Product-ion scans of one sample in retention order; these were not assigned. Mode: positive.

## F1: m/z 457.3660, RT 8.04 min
95.0859 5.9
121.1025 5.6
133.1025 5.6
135.1204 7.2
147.1177 7.1
149.0639 4.0
149.1371 4.7
175.1543 3.9
187.1532 6.1
191.1827 6.4
193.1614 4.4
215.1466 4.7
283.2110 4.2
403.3477 5.9
421.3539 52.2
422.3558 21.4
423.3672 3.5
437.3488 15.8
438.3502 4.7
439.3654 16.6
440.3710 5.8
455.3614 100.0

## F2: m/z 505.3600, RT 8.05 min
337.1671 3.2
377.2071 1.9
501.3780 2.8
502.3881 53.0
503.2852 1.9
503.3921 17.7
505.3598 100.0

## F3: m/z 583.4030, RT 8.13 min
133.0897 2.9
177.1146 2.1
267.1572 2.8
313.2021 2.6
337.1100 2.2
580.3661 2.7
581.2894 1.6
581.3834 2.1
583.4016 100.0

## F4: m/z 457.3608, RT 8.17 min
135.1197 2.0
149.0610 1.7
169.1059 1.7
175.1509 2.1
199.0278 3.0
215.1434 1.5
403.3418 1.7
421.3544 12.5
422.3531 2.3
423.3717 1.5
437.3507 5.1
438.3568 1.5
439.3591 2.6
455.3615 18.7
457.3584 100.0

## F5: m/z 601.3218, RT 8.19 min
177.0322 2.8
179.0717 13.6
197.0822 1.5
259.0388 16.0
260.0435 1.5
315.1031 37.8
316.1069 5.4
369.1139 1.7
371.1312 1.9
427.1941 1.7
443.1894 3.8
445.2023 1.9
471.1838 8.7
472.1858 2.0
499.2530 11.1
500.2539 3.0
501.2668 4.9
527.2476 16.7
528.2502 4.7
545.2582 17.1
546.2622 4.2
601.3218 100.0

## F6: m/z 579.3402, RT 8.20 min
152.9982 7.1
162.9833 6.6
180.9935 41.6
199.0041 8.7
216.9928 7.0
219.0102 9.3
235.0048 33.7
237.0581 9.6
244.9902 20.7
263.0002 100.0
264.0042 8.6
281.0110 3.8
319.0636 13.5
375.1286 5.5
393.1387 4.7
449.2010 7.4

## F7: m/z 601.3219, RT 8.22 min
177.0326 2.7
179.0722 12.2
213.0326 1.5
259.0398 14.9
260.0437 1.5
315.1028 38.4
316.1062 4.1
397.1104 1.5
427.1916 2.0
443.1882 4.8
445.2036 1.9
471.1832 9.1
472.1878 2.3
489.1947 1.6
499.2520 10.7
500.2545 2.8
501.2665 4.2
527.2482 16.9
528.2514 4.6
545.2581 17.8
546.2614 4.1
601.3212 100.0

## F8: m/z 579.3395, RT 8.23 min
152.9981 7.0
162.9820 6.9
180.9936 42.8
199.0047 9.0
216.9937 8.2
219.0097 9.5
235.0052 35.3
237.0571 7.8
244.9895 20.3
263.0002 100.0
264.0039 9.3
275.0729 3.1
281.0103 4.5
291.0684 3.7
319.0638 13.9
337.0744 3.5
375.1272 5.2
393.1389 5.6
449.2012 6.8

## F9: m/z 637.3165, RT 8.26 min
147.1185 4.4
239.0530 3.1
325.2079 4.2
337.0286 18.9
337.1129 4.8
393.0926 37.3
394.0934 4.7
469.1279 6.2
525.1882 30.2
526.1945 8.6
581.2524 100.0
582.2567 30.2
583.2605 5.7
637.3153 39.6

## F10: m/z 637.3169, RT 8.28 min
147.1196 7.7
239.0522 4.8
325.2061 7.4
337.0304 27.4
337.1114 3.6
393.0917 35.7
394.0971 8.2
469.1235 6.0
525.1889 32.2
526.1953 8.5
581.2531 100.0
582.2541 35.7
637.3161 35.1

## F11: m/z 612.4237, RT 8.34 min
179.0693 2.4
180.9876 2.1
209.0583 1.4
269.1384 4.0
283.2682 1.9
315.1042 3.7
317.1812 4.6
337.1148 1.5
389.1747 3.1
417.2391 2.2
543.2471 1.5
561.2535 2.3
563.3860 1.4
609.3301 3.5
609.3969 3.2
610.3605 1.4
610.4391 1.5
612.4233 100.0

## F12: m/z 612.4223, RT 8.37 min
180.9909 2.4
229.1627 1.6
259.0294 2.1
269.1418 2.3
310.2015 1.4
315.1016 3.6
317.1805 3.7
365.1409 1.5
389.1736 2.9
543.2463 2.0
561.2542 1.8
609.3428 3.7
609.4082 2.7
610.3401 1.3
610.4227 1.8
612.4233 100.0

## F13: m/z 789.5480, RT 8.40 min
184.0760 2.5
337.1082 4.3
365.1418 4.5
445.2371 1.7
475.3183 3.0
476.3382 1.4
477.3393 1.6
551.3214 1.9
786.5085 1.3
787.4431 1.8
787.4901 1.9
787.5540 1.7
789.5466 100.0

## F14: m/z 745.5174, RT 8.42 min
89.0620 0.9
309.2823 1.7
310.2846 1.5
337.1075 1.1
365.1425 0.9
664.0336 0.9
742.4796 1.1
742.5657 1.2
743.5012 1.8
745.5186 100.0

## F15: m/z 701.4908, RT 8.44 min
108.0874 0.7
117.0924 0.6
309.2841 0.7
311.2945 1.1
365.1429 3.0
698.4833 0.8
699.4277 0.7
699.4844 1.0
701.4919 100.0

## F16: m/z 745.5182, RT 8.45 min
337.1178 4.2
742.4813 2.7
743.4821 3.9
745.5203 100.0

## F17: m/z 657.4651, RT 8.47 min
309.2833 1.1
311.2883 1.0
337.1113 2.1
338.1240 1.0
339.1159 1.2
340.1257 1.2
365.1425 0.9
655.4602 1.9
657.4658 100.0

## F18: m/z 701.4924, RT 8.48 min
117.0925 2.9
175.1356 2.6
337.1016 2.9
365.1489 7.1
699.4785 6.0
701.4897 100.0

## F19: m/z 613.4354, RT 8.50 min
293.2106 1.1
317.1421 1.3
317.1788 2.9
611.4141 24.1
611.9163 16.2
613.4380 100.0

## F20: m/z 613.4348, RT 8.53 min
317.1803 6.3
459.2787 2.6
610.4424 3.7
611.4153 40.8
611.9122 16.0
613.4379 100.0

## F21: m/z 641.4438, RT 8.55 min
305.1652 1.6
325.2038 5.1
331.2376 1.2
337.1083 7.6
639.4387 3.8
641.4439 100.0

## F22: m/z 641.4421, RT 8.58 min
117.0942 1.4
175.1367 1.4
186.1253 1.6
297.2852 1.4
305.1685 1.7
313.2080 0.9
325.2037 4.6
337.1120 4.4
389.2564 1.2
447.2996 1.9
529.3782 0.9
563.3809 1.2
638.3932 1.4
639.4018 2.2
641.4445 100.0

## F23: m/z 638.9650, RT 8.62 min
309.2898 21.9
325.2052 100.0
337.1051 72.6
389.2572 22.9
447.3020 35.7
635.4068 19.4
635.4423 28.7
635.4962 36.2
637.4380 20.7

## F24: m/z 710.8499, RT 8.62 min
99.0823 3.5
108.0874 6.2
117.0938 7.4
175.1384 6.7
185.1176 3.3
233.1720 3.1
243.1059 3.3
337.1112 3.2
365.1424 100.0
366.1449 32.4
621.4371 3.9
707.3940 3.1
707.4984 7.1
708.5019 5.2

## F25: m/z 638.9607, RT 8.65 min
311.1935 19.5
325.2015 100.0
326.2072 28.8
337.1105 91.0
635.4416 37.5
635.5012 22.6
637.4050 31.9
637.4517 29.1

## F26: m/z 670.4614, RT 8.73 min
117.0959 3.0
325.2020 3.2
365.1446 3.4
667.4164 7.8
667.5129 9.0
668.4112 2.5
668.5132 4.8
670.4620 100.0

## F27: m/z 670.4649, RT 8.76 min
355.2826 1.1
389.2495 1.1
505.3431 1.1
667.4132 3.0
667.5159 4.9
668.4180 1.9
668.5176 2.7
670.4648 100.0

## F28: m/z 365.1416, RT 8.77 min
105.0366 4.0
159.1217 3.6
243.1064 10.5
365.1420 100.0

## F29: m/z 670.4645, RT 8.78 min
117.0932 0.9
186.1291 0.9
325.2009 1.7
331.2132 1.2
365.1404 1.5
505.3372 1.9
563.3801 0.9
621.4314 0.9
667.4114 3.2
667.5226 2.3
668.4136 1.5
668.5070 1.3
670.4648 100.0

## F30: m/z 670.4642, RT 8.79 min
117.0919 1.8
157.1057 0.7
175.1365 2.0
186.1257 0.9
365.1400 2.2
389.2587 1.2
407.2125 2.9
447.2964 2.0
448.2971 0.8
505.3362 1.1
563.3777 1.2
617.3194 0.8
621.4258 0.9
667.4316 1.7
667.5209 2.3
668.4189 1.6
668.5272 1.5
670.4642 100.0

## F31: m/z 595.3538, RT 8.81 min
537.2729 11.3
539.2939 18.4
540.2917 7.3
592.4252 7.5
593.3409 47.9
595.3541 100.0

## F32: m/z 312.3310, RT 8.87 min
88.0775 12.7
105.0358 44.9
149.0623 93.6
150.0675 4.4
312.3306 100.0

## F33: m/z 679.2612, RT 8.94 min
337.1095 41.0
338.1124 10.1
365.1409 100.0
366.1446 21.7

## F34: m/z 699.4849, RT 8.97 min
108.0875 0.9
115.0767 0.9
117.0925 2.0
157.1035 0.9
157.1249 0.9
175.1341 1.4
233.1848 1.2
244.1714 0.7
337.1152 1.6
389.2488 1.9
447.2949 1.2
459.3172 1.1
505.3488 1.6
563.3778 1.0
621.4210 1.0
679.4612 1.0
696.4850 0.8
696.9819 0.7
697.4846 1.1
699.4839 100.0

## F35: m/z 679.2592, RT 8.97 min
108.0876 4.2
115.0764 3.4
117.0935 4.8
175.1345 5.6
337.1093 49.7
338.1121 9.9
365.1409 100.0
366.1428 25.6
367.1477 3.5

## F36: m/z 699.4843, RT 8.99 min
99.0789 0.8
117.0914 1.9
157.1040 0.7
157.1265 0.7
175.1383 1.7
186.1293 0.8
215.1501 0.6
233.1793 1.1
313.2003 0.9
337.1092 1.4
384.3387 0.6
389.2588 1.0
447.3010 1.3
459.3264 1.5
460.3268 0.6
505.3370 0.9
563.3851 1.1
621.4252 0.7
679.4683 0.7
696.4827 0.8
697.4767 0.9
699.4846 100.0

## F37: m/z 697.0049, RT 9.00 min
115.0743 28.2
117.0926 65.4
157.1049 21.2
175.1344 39.0
186.1260 37.2
233.1810 27.9
291.2089 20.9
331.2180 20.9
337.1068 26.9
389.2527 41.1
447.2978 41.9
505.3496 57.4
563.3730 42.6
621.4235 37.7
680.4818 27.6
693.4643 100.0
694.4589 54.5
695.4769 30.7

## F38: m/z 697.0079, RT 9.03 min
117.0932 20.5
175.1347 13.7
186.1277 10.4
233.1812 10.9
337.1130 20.2
384.3304 100.0
389.2600 16.2
401.3577 35.5
447.2998 20.1
505.3398 13.1
506.3609 8.7
563.3827 11.7
621.4312 11.4
665.6073 22.1
679.4696 10.3
693.4734 28.9
694.4615 31.6
695.4702 19.8

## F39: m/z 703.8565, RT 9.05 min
99.0832 3.1
117.0939 5.2
131.0863 5.0
175.1365 4.3
355.3058 11.4
356.3067 3.0
365.1410 37.7
366.1421 6.5
384.3309 100.0
385.3330 26.0
401.3576 42.6
402.3604 11.3
665.6013 30.4
666.6068 12.9
699.9880 16.6
700.4877 37.2
700.9846 14.0
701.5269 9.4

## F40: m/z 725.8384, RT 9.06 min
99.0789 4.7
157.1059 3.4
175.0709 3.1
175.1388 5.1
176.1380 3.0
313.2038 5.0
337.1103 4.3
365.1460 3.6
409.2737 7.8
438.2917 8.0
447.2935 4.9
467.3177 3.3
496.3263 3.6
503.3308 3.1
563.3847 3.4
593.3340 4.7
622.3340 3.9
679.4597 3.5
723.4009 4.9
723.4813 6.0
723.6086 92.0
725.8362 100.0

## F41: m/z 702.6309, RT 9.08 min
117.0928 5.6
131.0906 3.8
233.1765 3.2
355.3050 8.6
365.1404 20.3
384.3326 57.6
385.3345 14.8
401.3573 27.7
402.3637 5.8
665.6074 17.9
666.6138 6.1
698.9793 17.2
699.4822 100.0
699.9847 74.2
700.4879 31.1
700.9882 10.5

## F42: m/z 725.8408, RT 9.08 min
59.0517 2.4
117.0933 6.9
175.1348 5.6
203.0967 2.6
233.1840 2.7
389.2605 4.4
438.2954 7.0
447.3015 3.7
496.3327 5.4
563.3793 3.1
593.3425 3.5
679.4647 3.2
723.4067 8.0
723.6149 30.0
723.7202 2.4
725.8373 100.0

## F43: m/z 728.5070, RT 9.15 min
117.0930 1.8
175.1345 1.6
337.1052 1.5
389.2575 2.5
447.3024 2.5
505.3390 1.3
563.3796 1.2
679.4694 2.0
724.9832 2.5
725.5050 33.4
725.8403 41.2
725.9738 1.8
726.0113 1.7
726.1709 26.6
726.5116 14.0
726.8425 5.4
728.5055 100.0

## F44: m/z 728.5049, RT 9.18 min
108.0863 0.9
115.0757 0.6
117.0922 0.6
157.1039 0.9
175.1350 1.4
186.1279 1.4
233.1791 0.6
313.2032 0.9
389.2509 0.7
447.2973 1.8
505.3326 1.5
563.3822 1.2
621.4240 1.1
724.9695 1.2
725.4146 0.7
725.5048 18.8
725.8401 19.3
725.9758 0.7
726.1728 14.9
726.5048 6.9
726.8377 3.5
728.5048 100.0

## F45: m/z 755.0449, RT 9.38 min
81.0315 28.8
115.0773 28.8
117.0920 100.0
118.0969 27.9
157.1270 29.4
175.1365 70.0
186.1230 31.4
233.1749 45.1
313.1977 43.6
331.2121 42.1
337.1085 35.6
371.2394 28.2
389.2552 69.7
447.2990 90.8
505.3351 75.4
563.3829 50.4
621.4236 85.7
622.4238 28.2
679.4681 70.0
680.4598 28.2
737.5071 47.2
738.5079 34.1

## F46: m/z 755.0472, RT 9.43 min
99.0850 60.3
115.0784 31.9
117.0931 79.5
176.1366 32.3
186.1240 40.7
233.1774 30.6
244.1686 30.6
331.2165 40.7
337.1110 61.9
389.2542 55.7
447.3013 100.0
505.3372 83.4
506.3437 36.2
563.3830 62.5
621.4339 58.6
622.4328 35.2
669.4181 29.0
669.9359 28.7
677.4468 38.8
679.4744 85.0
680.4708 49.2
737.5078 44.3

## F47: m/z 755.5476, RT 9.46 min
99.0805 29.6
115.0796 36.3
117.0923 70.4
157.1034 37.5
175.1346 100.0
273.1897 33.3
313.2006 36.0
331.2131 28.5
389.2587 100.0
445.2788 38.9
447.3044 62.2
448.3012 31.5
505.3445 44.6
563.3826 55.1
621.4231 54.3
679.4614 46.8
680.4814 33.0
752.5166 30.0

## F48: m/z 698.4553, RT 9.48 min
265.2552 4.3
337.1070 5.9
384.3333 9.5
675.4674 4.6
675.9542 6.1
695.4664 4.2
698.4564 100.0

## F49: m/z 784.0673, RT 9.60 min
99.0825 26.5
115.0765 26.1
117.0900 38.3
157.1200 35.9
175.1366 49.1
186.1266 49.3
233.1749 31.5
331.2167 28.9
389.2561 62.0
390.2577 39.4
447.2997 58.3
503.3236 31.1
505.3396 55.4
563.3796 75.0
564.3861 29.6
621.4193 81.1
679.4708 58.5
725.5004 32.8
725.8365 100.0
726.1737 53.0
726.5046 41.3
737.5042 44.8

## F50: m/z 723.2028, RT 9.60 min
87.0449 53.4
99.0803 22.4
108.0875 68.8
115.0770 46.3
117.0934 100.0
157.1215 33.9
175.1357 59.6
351.2361 28.3
417.2550 22.4
438.7930 25.1
496.8304 32.4
505.3342 22.4
679.4603 22.4
704.9825 22.4
720.4836 42.2
721.4907 35.1

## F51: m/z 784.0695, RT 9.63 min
115.0767 40.6
117.0915 82.5
157.1059 38.1
175.1352 42.6
186.1268 41.3
215.1446 29.7
233.1761 41.0
331.2133 35.6
337.1089 29.7
389.2531 46.7
445.2818 29.2
447.2921 62.4
505.3424 76.7
563.3835 47.9
621.4240 45.6
679.4598 27.0
680.4654 30.4
725.5100 34.0
725.8334 100.0
726.1807 78.0
726.5089 35.2
737.5028 29.9

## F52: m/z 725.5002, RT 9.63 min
59.0518 5.8
87.0463 11.3
99.0812 10.7
108.0883 10.5
115.0770 12.8
117.0932 36.3
137.1104 7.4
157.1246 22.6
175.1346 21.8
233.1789 7.6
291.2192 6.8
337.1084 5.8
365.1368 7.4
371.2391 6.8
380.2525 5.3
467.3111 7.3
505.3392 8.9
563.3809 5.3
583.9110 5.2
704.4811 16.0
704.9618 5.9
725.5033 100.0

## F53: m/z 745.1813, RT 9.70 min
87.0458 2.2
115.0764 4.0
117.0908 3.9
157.1254 3.0
175.1363 4.4
232.1165 2.2
233.1777 3.5
313.2007 2.5
351.2281 2.5
380.2505 4.1
438.2930 2.9
467.3101 5.4
496.3293 4.6
505.3339 2.5
679.4745 2.5
742.5211 2.2
743.5070 2.7
745.1841 100.0

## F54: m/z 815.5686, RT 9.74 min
117.0923 2.5
186.1255 1.1
337.1139 1.6
338.1194 1.1
447.3018 2.0
448.2975 1.0
505.3447 1.4
563.3807 1.5
679.4645 1.3
737.5093 1.2
795.5645 0.9
815.5662 100.0

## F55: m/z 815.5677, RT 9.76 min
117.0931 1.5
157.1259 1.1
175.1348 1.5
215.1485 0.8
233.1745 1.4
337.1067 2.4
380.2506 0.8
389.2574 2.6
447.2944 1.8
505.3406 2.0
554.3897 0.8
563.3861 1.8
621.4229 1.4
679.4600 1.4
680.4792 1.0
737.5156 1.0
796.5366 0.7
815.5679 100.0

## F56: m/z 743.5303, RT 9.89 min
115.0778 34.6
174.0728 44.3
203.0954 34.2
232.1171 41.4
273.1871 41.8
371.2393 32.9
380.2460 42.6
409.2671 45.6
438.2914 100.0
438.7909 45.6
447.2953 53.6
466.3144 38.4
467.3186 43.5
496.3426 37.1
505.3348 34.2
525.3570 48.1
525.8557 40.9
553.3757 32.5
563.3791 32.5
583.4010 52.7
679.4648 36.7
737.5096 86.5

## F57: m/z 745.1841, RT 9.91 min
115.0766 2.1
166.1306 1.3
175.1366 2.3
203.0947 1.7
232.1187 3.0
313.2018 1.5
351.2255 2.0
380.2488 2.2
409.2745 1.3
409.7789 1.8
438.2890 1.8
467.3300 2.3
467.8199 1.6
496.3438 1.6
525.3549 2.7
526.3528 1.8
554.3795 1.9
563.3807 2.2
621.4171 1.7
679.4642 3.3
737.5118 2.7
745.1835 100.0

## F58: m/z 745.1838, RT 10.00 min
108.0870 2.4
117.0931 3.2
157.1251 2.2
175.1341 2.6
215.1445 2.1
313.2014 2.3
380.2514 2.2
389.2500 2.7
438.3039 1.9
447.2948 1.7
467.3141 2.2
496.3355 2.1
505.3374 1.5
525.3475 2.1
525.8697 1.5
554.3793 2.3
563.3797 2.2
584.4093 1.7
621.4201 2.6
679.4749 2.4
737.5043 2.6
745.1823 100.0

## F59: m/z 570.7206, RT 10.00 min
155.0790 3.0
174.0739 6.4
175.0710 4.4
183.0780 2.3
209.0347 2.3
232.1168 3.3
233.1168 3.2
247.0532 3.0
251.0637 3.9
261.1405 3.6
307.1068 2.4
365.1471 2.6
423.1912 3.2
505.3361 2.0
570.7233 100.0

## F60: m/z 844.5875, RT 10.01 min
117.0904 1.5
175.1337 1.3
215.1474 1.6
337.1132 1.3
365.1365 0.8
389.2575 1.3
447.2976 1.6
505.3376 2.1
506.3428 1.1
563.3833 1.5
621.4205 1.7
679.4762 2.2
737.5060 1.0
795.5475 0.8
844.5884 100.0

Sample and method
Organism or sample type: Homo sapiens
Acquired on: maXis
Preparation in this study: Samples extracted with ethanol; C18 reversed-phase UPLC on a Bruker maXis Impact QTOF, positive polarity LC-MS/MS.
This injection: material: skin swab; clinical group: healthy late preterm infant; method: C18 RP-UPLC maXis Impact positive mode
